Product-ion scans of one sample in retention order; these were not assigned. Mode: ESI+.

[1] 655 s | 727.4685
158.018:14 311.293:14 417.172:16 436.394:16 542.384:18 575.395:15 591.487:100 592.321:16 592.486:20 592.521:20 631.463:16 657.295:19 685.402:19 685.449:42 686.443:34 687.456:27 705.047:17 725.275:16

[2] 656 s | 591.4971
115.980:14 119.953:14 123.090:11 158.969:16 186.123:8 225.211:9 280.038:9 299.292:11 339.237:11 353.114:9 449.291:11 520.421:7 523.470:9 551.403:9 588.527:10 589.390:8 589.451:8 591.499:100

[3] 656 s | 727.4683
232.098:18 233.081:13 279.077:14 561.315:12 589.529:13 591.499:100 592.490:76 594.501:13 660.587:13 685.430:34 686.418:13 686.495:23 695.605:14 706.525:19 725.140:29 725.473:23 725.542:33 725.594:34

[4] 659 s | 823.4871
158.967:100 175.111:78 186.071:91 242.912:73 250.002:69 259.975:60 549.995:74 652.332:78 685.496:80 687.441:75 711.387:64 748.716:75 757.514:73 759.578:65 775.417:60 821.537:91 821.592:76 821.730:72

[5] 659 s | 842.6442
97.111:35 163.100:40 269.230:29 375.844:35 423.415:26 503.247:81 521.268:29 565.193:60 565.256:100 566.188:37 566.294:61 675.583:28 708.430:33 708.477:58 772.323:28 840.350:31 840.596:30 840.630:50

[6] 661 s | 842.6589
167.982:15 174.080:20 237.080:16 241.954:21 300.297:17 503.253:43 565.177:18 565.240:61 566.204:22 566.265:43 583.372:16 639.328:15 663.936:14 774.927:15 822.529:14 840.637:20 840.689:21 842.647:100

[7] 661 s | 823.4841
121.098:76 132.107:61 214.925:83 230.104:64 231.933:59 234.021:53 322.197:73 423.205:54 445.341:85 463.389:72 605.036:56 615.432:74 663.534:100 683.548:90 687.568:65 739.560:57 820.581:73 821.450:63

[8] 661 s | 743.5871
120.972:49 129.013:46 195.006:56 213.084:37 319.256:36 341.325:40 368.315:39 521.334:52 591.503:41 633.309:38 633.343:48 633.453:100 634.453:72 640.857:52 688.543:35 699.483:84 700.467:51 722.936:49

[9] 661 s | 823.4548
142.948:100 159.968:86 238.106:84 239.233:79 244.133:74 256.079:93 257.117:70 269.120:95 336.166:83 343.182:95 480.217:84 574.566:70 620.471:78 783.059:72 787.545:77 820.657:87 821.539:78 821.600:82

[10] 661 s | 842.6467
96.077:28 115.963:23 142.933:21 477.320:20 493.308:23 503.163:21 521.193:20 565.255:100 702.648:18 728.257:20 729.488:27 730.539:37 731.464:41 771.313:23 801.673:23 840.309:24 840.576:25 840.646:40

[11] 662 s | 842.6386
117.960:4 306.899:4 473.158:4 477.305:5 503.243:10 521.263:5 565.250:23 566.258:9 567.263:5 571.313:4 619.418:4 697.448:4 708.453:4 730.525:4 731.530:6 823.232:4 840.630:9 842.647:100

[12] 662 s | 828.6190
153.095:13 184.076:11 212.136:12 222.164:19 223.164:11 378.270:11 391.280:100 392.278:27 452.330:10 504.356:12 575.429:21 576.421:17 622.442:11 694.525:11 770.431:11 783.028:10 824.449:26 825.492:25

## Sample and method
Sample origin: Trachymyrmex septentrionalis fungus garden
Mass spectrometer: maXis
This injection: latitude and longitude as deposited: 34.58 N, 78.45 W; material: fungus garden; method: reverse phase C18, ESI positive, maXis Q-TOF; extract: dichloromethane-methanol 2:1
Title: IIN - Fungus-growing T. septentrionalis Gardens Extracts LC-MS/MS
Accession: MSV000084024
